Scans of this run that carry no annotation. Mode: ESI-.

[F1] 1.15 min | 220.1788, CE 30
**Tall (> 30 %)** 220.1786
**Medium (5–30 %)** 172.9578,164.0714,154.9474,59.0138
**Short (≤ 5 %)** 178.9856,123.9018,61.9882

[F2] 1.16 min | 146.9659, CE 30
**Tall (> 30 %)** 61.9883

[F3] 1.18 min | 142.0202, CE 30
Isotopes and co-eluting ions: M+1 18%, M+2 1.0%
**Tall (> 30 %)** 59.0138

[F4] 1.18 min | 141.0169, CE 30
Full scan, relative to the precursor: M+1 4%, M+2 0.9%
**Tall (> 30 %)** 59.0138

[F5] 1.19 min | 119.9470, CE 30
**Tall (> 30 %)** 61.9883
**Medium (5–30 %)** 93.0345,59.0138

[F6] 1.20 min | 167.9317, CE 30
**Tall (> 30 %)** 82.9542,61.9883
**Medium (5–30 %)** 149.0094,125.0972,84.9512,76.9700
**Short (≤ 5 %)** 150.9887

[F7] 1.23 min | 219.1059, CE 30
**Tall (> 30 %)** 174.9923,59.0138
**Medium (5–30 %)** 217.0030,175.9958,172.9579,154.9475,60.0172
**Short (≤ 5 %)** 156.9441,135.0298

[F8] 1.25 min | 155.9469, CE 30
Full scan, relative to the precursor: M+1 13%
**Tall (> 30 %)** 59.0138
**Short (≤ 5 %)** 155.9470

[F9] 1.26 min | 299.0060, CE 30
**Tall (> 30 %)** 217.0029,59.0138
**Medium (5–30 %)** 297.2440,297.1526,174.9925
**Short (≤ 5 %)** 239.0600,218.0063

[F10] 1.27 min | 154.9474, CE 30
**Tall (> 30 %)** 154.9473,59.0138

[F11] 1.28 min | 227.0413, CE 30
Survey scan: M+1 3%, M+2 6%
**Tall (> 30 %)** 59.0138
**Short (≤ 5 %)** 145.0616

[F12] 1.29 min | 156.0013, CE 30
**Tall (> 30 %)** 59.0138

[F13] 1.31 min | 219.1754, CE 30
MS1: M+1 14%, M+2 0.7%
**Tall (> 30 %)** 219.1752
**Medium (5–30 %)** 59.0138
**Short (≤ 5 %)** 217.0027,178.9857,175.9958,174.9924,172.9581,156.9439,154.9472,135.0299,124.9425,61.9881,60.0171

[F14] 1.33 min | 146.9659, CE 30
**Tall (> 30 %)** 61.9883

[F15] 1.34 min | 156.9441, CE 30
**Tall (> 30 %)** 59.0138
**Medium (5–30 %)** 154.9473

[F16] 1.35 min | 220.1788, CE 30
**Tall (> 30 %)** 220.1787
**Medium (5–30 %)** 172.9576,154.9473,59.0138
**Short (≤ 5 %)** 178.9844,135.0298,123.9020,61.9881

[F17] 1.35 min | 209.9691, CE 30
**Tall (> 30 %)** 124.9914
**Medium (5–30 %)** 172.9575,167.0200,127.0014,96.9600,61.9883,59.0139

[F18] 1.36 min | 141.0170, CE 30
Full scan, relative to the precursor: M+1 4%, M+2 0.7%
**Tall (> 30 %)** 59.0138

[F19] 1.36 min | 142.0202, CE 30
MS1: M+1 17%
**Tall (> 30 %)** 59.0138

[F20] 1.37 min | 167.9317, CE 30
**Tall (> 30 %)** 82.9542,61.9883
**Medium (5–30 %)** 149.0094,125.0971,84.9512,76.9700
**Short (≤ 5 %)** 150.9889

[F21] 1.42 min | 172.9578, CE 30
**Tall (> 30 %)** 154.9473
**Medium (5–30 %)** 172.9578,155.9468

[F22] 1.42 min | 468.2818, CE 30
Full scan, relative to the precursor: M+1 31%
**Tall (> 30 %)** 61.9883,59.0138
**Medium (5–30 %)** 406.2877,370.8694

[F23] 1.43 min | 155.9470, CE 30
**Tall (> 30 %)** 59.0138

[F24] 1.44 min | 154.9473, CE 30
**Tall (> 30 %)** 154.9472,59.0138

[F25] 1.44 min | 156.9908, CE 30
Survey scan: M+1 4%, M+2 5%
**Tall (> 30 %)** 59.0138
**Medium (5–30 %)** 154.9472

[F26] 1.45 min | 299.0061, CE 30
**Tall (> 30 %)** 217.0029,59.0138
**Medium (5–30 %)** 297.2440,297.1525,239.0602,174.9926
**Short (≤ 5 %)** 232.9247,218.0060

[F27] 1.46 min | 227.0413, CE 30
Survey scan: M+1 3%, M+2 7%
**Tall (> 30 %)** 59.0138

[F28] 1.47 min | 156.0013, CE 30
**Tall (> 30 %)** 59.0138

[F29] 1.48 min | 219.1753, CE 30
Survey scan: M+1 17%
**Tall (> 30 %)** 219.1752
**Medium (5–30 %)** 59.0138
**Short (≤ 5 %)** 217.0031,178.9850,175.9960,174.9922,172.9581,156.9440,154.9473,135.0298,124.9426,61.9882,60.0172

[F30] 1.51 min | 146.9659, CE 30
**Tall (> 30 %)** 61.9883

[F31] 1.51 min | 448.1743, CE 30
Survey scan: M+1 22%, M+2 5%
**Tall (> 30 %)** 61.9883

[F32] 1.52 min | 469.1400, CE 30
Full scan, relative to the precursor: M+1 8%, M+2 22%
**Tall (> 30 %)** 82.9542,61.9883
**Medium (5–30 %)** 370.8687,84.9512,59.0138

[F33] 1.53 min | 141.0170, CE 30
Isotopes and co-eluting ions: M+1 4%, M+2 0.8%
**Tall (> 30 %)** 59.0138

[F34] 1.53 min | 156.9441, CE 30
**Tall (> 30 %)** 59.0138
**Medium (5–30 %)** 154.9474

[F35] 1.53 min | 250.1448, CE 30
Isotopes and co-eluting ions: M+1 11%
**Tall (> 30 %)** 250.1447
**Medium (5–30 %)** 232.9246
**Short (≤ 5 %)** 214.9146,182.8459,93.0345,82.9542,61.9882

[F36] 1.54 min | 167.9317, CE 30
**Tall (> 30 %)** 82.9541,61.9883
**Medium (5–30 %)** 149.0094,125.0972,84.9512,76.9700

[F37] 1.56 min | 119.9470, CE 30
**Tall (> 30 %)** 61.9883
**Medium (5–30 %)** 93.0346,59.0138

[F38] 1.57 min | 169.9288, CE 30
**Tall (> 30 %)** 84.9512,82.9541,61.9883
**Medium (5–30 %)** 125.0970

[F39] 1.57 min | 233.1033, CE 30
**Tall (> 30 %)** 233.1035,214.9140,172.9578,154.9473
**Medium (5–30 %)** 217.0719,216.9111,215.9135,173.9571,149.0094

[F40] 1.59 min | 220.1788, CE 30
**Tall (> 30 %)** 220.1786
**Medium (5–30 %)** 178.9853,172.9576,154.9476,59.0138
**Short (≤ 5 %)** 135.0297,124.9422,123.9018,61.9881

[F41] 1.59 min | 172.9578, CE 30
**Tall (> 30 %)** 154.9473
**Medium (5–30 %)** 172.9578,155.9468

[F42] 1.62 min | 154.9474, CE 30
**Tall (> 30 %)** 154.9472,59.0138

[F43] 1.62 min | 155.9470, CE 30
**Tall (> 30 %)** 59.0138

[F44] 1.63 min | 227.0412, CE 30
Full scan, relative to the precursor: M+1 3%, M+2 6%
**Tall (> 30 %)** 59.0138

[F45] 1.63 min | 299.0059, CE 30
**Tall (> 30 %)** 217.0029,59.0138
**Medium (5–30 %)** 297.2440,297.1534,239.0591,174.9925

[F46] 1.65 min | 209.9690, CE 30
**Tall (> 30 %)** 124.9914
**Medium (5–30 %)** 172.9574,167.0199,127.0010,96.9600,61.9883
**Short (≤ 5 %)** 154.9472

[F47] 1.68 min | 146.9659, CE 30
**Tall (> 30 %)** 61.9883

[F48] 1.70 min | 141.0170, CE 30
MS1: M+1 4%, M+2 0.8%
**Tall (> 30 %)** 59.0138

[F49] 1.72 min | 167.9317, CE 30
**Tall (> 30 %)** 82.9541,61.9883
**Medium (5–30 %)** 149.0094,125.0971,84.9512,76.9700

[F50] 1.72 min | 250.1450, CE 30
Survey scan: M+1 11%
**Tall (> 30 %)** 250.1447
**Medium (5–30 %)** 232.9235
**Short (≤ 5 %)** 218.1670,214.9143,184.0014,171.0128,154.9479,154.0589,137.0250,67.0461,62.0222,61.9880,59.0136,50.9871

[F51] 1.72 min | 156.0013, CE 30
**Tall (> 30 %)** 59.0138

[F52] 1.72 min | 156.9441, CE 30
**Tall (> 30 %)** 59.0138
**Medium (5–30 %)** 154.9473
**Short (≤ 5 %)** 60.0171

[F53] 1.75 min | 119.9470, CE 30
**Tall (> 30 %)** 61.9883
**Medium (5–30 %)** 93.0346,59.0138

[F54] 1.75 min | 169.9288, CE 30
**Tall (> 30 %)** 84.9512,82.9541,61.9883
**Medium (5–30 %)** 125.0971

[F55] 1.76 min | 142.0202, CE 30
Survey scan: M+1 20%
**Tall (> 30 %)** 59.0138

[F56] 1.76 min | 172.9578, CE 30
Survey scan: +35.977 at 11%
**Tall (> 30 %)** 154.9473
**Medium (5–30 %)** 172.9578,155.9468

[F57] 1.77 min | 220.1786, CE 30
**Tall (> 30 %)** 220.1786,59.0138
**Medium (5–30 %)** 172.9579,154.9465
**Short (≤ 5 %)** 178.9849,135.0301,123.9021,91.9157,61.9882

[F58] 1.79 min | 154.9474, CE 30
**Tall (> 30 %)** 154.9473,59.0138

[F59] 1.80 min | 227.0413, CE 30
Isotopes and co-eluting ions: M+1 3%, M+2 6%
**Tall (> 30 %)** 59.0138

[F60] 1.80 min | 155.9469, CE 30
**Tall (> 30 %)** 59.0138

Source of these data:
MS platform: Thermo Q Exactive Orbitrap
Sample: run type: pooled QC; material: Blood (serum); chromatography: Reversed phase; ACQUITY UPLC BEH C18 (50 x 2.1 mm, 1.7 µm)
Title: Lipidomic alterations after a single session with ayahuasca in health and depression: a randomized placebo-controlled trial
